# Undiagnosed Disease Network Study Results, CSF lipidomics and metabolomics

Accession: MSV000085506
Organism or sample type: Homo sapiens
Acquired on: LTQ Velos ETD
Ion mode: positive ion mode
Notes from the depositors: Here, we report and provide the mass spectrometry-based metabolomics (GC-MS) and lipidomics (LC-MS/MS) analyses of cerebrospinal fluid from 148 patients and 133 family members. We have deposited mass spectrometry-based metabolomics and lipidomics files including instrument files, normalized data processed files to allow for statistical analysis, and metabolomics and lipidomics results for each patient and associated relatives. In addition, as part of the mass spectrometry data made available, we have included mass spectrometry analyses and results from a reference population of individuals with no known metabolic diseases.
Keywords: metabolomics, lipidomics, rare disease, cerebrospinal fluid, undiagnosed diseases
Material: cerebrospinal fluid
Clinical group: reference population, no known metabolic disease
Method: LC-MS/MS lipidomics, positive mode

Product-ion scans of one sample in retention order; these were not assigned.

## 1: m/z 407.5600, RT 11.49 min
- abundant, > 30 %: 108.1067; 109.0959
- less abundant, 5–30 %: 105.0806; 106.1318; 107.1057; 295.0729; 346.6603
- low abundance, ≤ 5 %: 110.0299; 345.8798; 349.2635; 373.7546; 376.6912; 388.8518; 390.2220

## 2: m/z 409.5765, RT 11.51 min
- abundant, > 30 %: 109.0919; 376.6653
- less abundant, 5–30 %: 108.1173
- low abundance, ≤ 5 %: 110.0915

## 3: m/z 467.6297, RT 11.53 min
- abundant, > 30 %: 109.1019; 163.1117; 179.8214; 198.7731; 223.2518; 258.7363; 318.1279; 378.3498; 383.0562; 385.1801; 391.8629; 457.5063; 459.8410

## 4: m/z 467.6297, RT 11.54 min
- abundant, > 30 %: 306.2119; 365.2585; 382.3121; 407.2083; 408.3109; 409.2343; 449.3036; 450.3463; 451.3159
- less abundant, 5–30 %: 279.1167; 283.1585; 295.1819; 307.3095; 335.3792; 337.2794; 339.3507; 379.2383; 385.2353; 392.9727; 403.3825; 405.3799; 411.2016; 412.3325; 421.4832; 422.3140; 423.2200; 431.3735; 435.3427

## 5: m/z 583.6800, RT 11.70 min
- abundant, > 30 %: 524.6710; 525.6606; 551.4868; 565.3525
- less abundant, 5–30 %: 219.2481; 281.1501; 300.1924; 309.3584; 342.3511; 424.2985; 440.4461; 453.3536; 455.3767; 469.2772; 495.3953; 498.0837; 509.4205; 523.4627; 527.3033; 537.5429; 539.2984; 547.1594; 553.0262; 555.6050; 558.7384; 561.7888; 566.4973; 577.9190

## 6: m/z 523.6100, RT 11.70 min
- abundant, > 30 %: 163.1173; 164.1235; 205.1058; 206.1119; 224.1450
- less abundant, 5–30 %: 133.0845; 204.0996; 207.1181; 223.1388; 505.6050
- low abundance, ≤ 5 %: 134.0907; 136.1064; 137.1127; 162.1109; 163.0952; 164.1015; 173.0793; 191.0901; 191.1122; 192.0964; 192.1187; 504.5976

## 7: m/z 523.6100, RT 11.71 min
- abundant, > 30 %: 205.1864; 206.1778; 223.1688; 224.1835; 462.6719; 490.8246; 504.6802
- less abundant, 5–30 %: 163.1953; 207.1664; 503.7076
- low abundance, ≤ 5 %: 191.1648; 192.1921; 225.1703; 464.4333; 492.4292; 506.4935

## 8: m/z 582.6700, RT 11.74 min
- abundant, > 30 %: 522.9744; 524.0110; 524.7448; 564.4401; 565.5116
- less abundant, 5–30 %: 132.9720; 153.1095; 327.0493; 337.2308; 366.7891; 382.0650; 383.6827; 405.2957; 421.4071; 438.7236; 446.9845; 451.3167; 463.4520; 477.0430; 483.4302; 497.1599; 508.5309; 519.4742; 526.2133; 539.2769; 546.5365; 547.4193; 580.4247

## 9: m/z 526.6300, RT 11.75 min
- abundant, > 30 %: 164.1233; 165.1275; 205.1055; 206.1111; 207.1161; 208.1206; 224.1449; 225.1493
- less abundant, 5–30 %: 163.1172; 166.1322; 209.1242; 226.1524; 506.6071; 507.6119; 508.6167; 526.6290
- low abundance, ≤ 5 %: 133.0848; 134.0907; 135.0937; 137.1124; 164.1011; 174.0846; 191.1114; 192.0960; 192.1184; 193.1005; 193.1226; 494.6013

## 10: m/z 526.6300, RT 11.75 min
- abundant, > 30 %: 225.1137; 493.5914; 494.5698
- less abundant, 5–30 %: 205.1175; 206.0924; 207.0758; 208.0857; 224.0814; 226.1097; 505.5876; 508.6199
- low abundance, ≤ 5 %: 164.0633; 165.1452

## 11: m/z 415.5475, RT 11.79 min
- abundant, > 30 %: 115.0342

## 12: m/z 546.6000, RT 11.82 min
- abundant, > 30 %: 529.4130

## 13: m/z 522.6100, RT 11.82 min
- abundant, > 30 %: 163.1174; 164.1237; 205.1059; 206.1120; 223.1389; 224.1451
- less abundant, 5–30 %: 133.0845; 162.1111; 191.0903; 191.1125; 204.0997; 207.1183; 222.1327; 490.5815; 503.5915; 504.5985; 522.6075
- low abundance, ≤ 5 %: 134.0907; 136.1065; 163.0953; 164.1019; 173.0797; 190.1063; 192.0965; 192.1185; 203.0928

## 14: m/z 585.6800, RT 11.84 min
- abundant, > 30 %: 525.3309; 526.5239; 527.4055; 553.5206; 567.2845; 568.4337
- less abundant, 5–30 %: 253.1468; 267.0213; 283.1401; 341.1710; 358.4387; 371.2078; 397.1649; 413.0764; 421.4267; 453.3370; 455.1896; 458.9942; 471.2051; 497.0636; 499.9082; 501.0745; 509.3292; 523.1602; 524.4562; 541.1224; 566.0526; 576.7514

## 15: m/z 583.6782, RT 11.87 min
- abundant, > 30 %: 525.5488; 526.7260; 567.4557
- less abundant, 5–30 %: 219.2109; 313.2787; 340.2272; 354.2235; 367.2936; 371.2919; 384.4358; 424.3954; 433.5186; 435.1049; 454.4545; 500.1879; 507.4034; 511.5354; 522.3890; 524.0598; 549.3950; 551.9908; 552.6586; 554.8552; 566.3587
- low abundance, ≤ 5 %: 241.1970; 263.2332; 330.0591; 486.8278

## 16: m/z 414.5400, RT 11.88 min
- abundant, > 30 %: 115.0470
- low abundance, ≤ 5 %: 114.0909

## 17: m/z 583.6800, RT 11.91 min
- abundant, > 30 %: 219.1639; 453.1582; 524.7193; 525.4932; 565.5471; 566.3844
- less abundant, 5–30 %: 237.1887; 253.1339; 311.2812; 338.0983; 339.2620; 351.2453; 352.0174; 379.2554; 441.4500; 465.3125; 467.3685; 470.4238; 495.1593; 499.2571; 505.3685; 523.1470; 523.8897; 539.4654; 547.6625; 549.5449; 551.0153; 567.6362

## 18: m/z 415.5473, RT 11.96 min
- abundant, > 30 %: 115.0348
- less abundant, 5–30 %: 116.0161

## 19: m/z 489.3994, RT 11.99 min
- abundant, > 30 %: 163.1173; 205.1059; 206.1118; 223.1388
- less abundant, 5–30 %: 162.1112; 164.1013; 191.1124; 204.0998; 429.3792
- low abundance, ≤ 5 %: 133.0844; 134.0907; 136.1064; 163.0954; 190.1061; 192.0965; 428.3732; 470.3838; 471.3924

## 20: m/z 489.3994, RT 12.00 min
- abundant, > 30 %: 223.1468; 456.4072; 457.3520
- less abundant, 5–30 %: 205.1814; 206.1428; 428.3878; 429.3720; 470.4191; 471.3705
- low abundance, ≤ 5 %: 163.1384; 204.2032; 458.1470

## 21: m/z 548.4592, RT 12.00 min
- abundant, > 30 %: 490.3890; 531.4676
- less abundant, 5–30 %: 202.9955; 228.9719; 237.2678; 257.1709; 259.2597; 274.1823; 332.1525; 351.2862; 374.0918; 430.7400; 448.2665; 463.3210; 464.0221; 472.5004; 476.2776; 488.3615; 489.3371; 491.0991; 513.0740; 516.5640; 527.7033; 530.3124
- low abundance, ≤ 5 %: 123.9590; 223.0815; 366.3039; 450.3539

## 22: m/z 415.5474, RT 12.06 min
- abundant, > 30 %: 115.0760

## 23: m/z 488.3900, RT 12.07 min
- abundant, > 30 %: 223.1384; 457.3959; 470.4300; 471.4205
- less abundant, 5–30 %: 205.1193; 206.1079; 428.4211; 429.3895; 456.3723
- low abundance, ≤ 5 %: 163.0940; 204.0929; 222.2443; 469.4110; 472.3967

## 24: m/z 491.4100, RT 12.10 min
- abundant, > 30 %: 163.1171; 205.1055; 206.1110; 207.1158; 223.1387; 224.1429
- less abundant, 5–30 %: 162.1110; 164.1213; 204.0995; 208.1186; 225.1458; 429.3768; 430.3822; 431.3859; 471.3868; 472.3936
- low abundance, ≤ 5 %: 136.1063; 163.0943; 164.1009; 165.1258; 191.1116; 192.1167

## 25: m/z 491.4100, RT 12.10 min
- abundant, > 30 %: 206.1152; 223.1540; 224.1318; 457.4290; 458.3756; 471.4133; 472.3855
- less abundant, 5–30 %: 205.1391; 207.1030; 225.1019; 429.3857; 430.3712; 431.3795; 459.3361; 473.3385
- low abundance, ≤ 5 %: 163.1228; 164.1348; 470.4706

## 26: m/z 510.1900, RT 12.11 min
- abundant, > 30 %: 237.0800; 238.0807; 239.0766
- low abundance, ≤ 5 %: 163.0614; 313.0972; 461.1366

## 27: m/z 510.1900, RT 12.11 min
- abundant, > 30 %: 461.0956
- less abundant, 5–30 %: 237.0366; 239.0732
- low abundance, ≤ 5 %: 238.0638

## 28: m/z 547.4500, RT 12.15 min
- abundant, > 30 %: 101.0146; 133.0869; 152.0416; 212.9680; 221.1232; 230.8922; 247.2255; 251.7543; 272.7852; 281.1423; 286.2221; 286.6954; 350.8273; 427.9423; 446.3159; 449.5365; 494.0790
- less abundant, 5–30 %: 173.7867; 336.9716; 405.2444

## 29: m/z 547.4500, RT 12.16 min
- abundant, > 30 %: 515.4865; 529.3133; 530.3619
- less abundant, 5–30 %: 321.0976; 357.1962; 361.1466; 417.3116; 419.1919; 446.3672; 447.4163; 457.3453; 459.4375; 461.2326; 462.0973; 463.0943; 471.7672; 485.3497; 486.7572; 487.4203; 489.2970; 495.9441; 503.3455; 511.2573; 512.4123; 514.4243; 524.7825; 538.3618
- low abundance, ≤ 5 %: 323.0654

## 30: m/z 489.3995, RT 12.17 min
- abundant, > 30 %: 163.1172; 205.1057; 206.1118; 223.1387
- less abundant, 5–30 %: 162.1110; 191.1123; 204.0995; 429.3789
- low abundance, ≤ 5 %: 133.0843; 134.0906; 136.1063; 163.0951; 164.1012; 173.0792; 190.1059; 192.0963; 222.1321; 428.3726; 470.3837; 471.3933
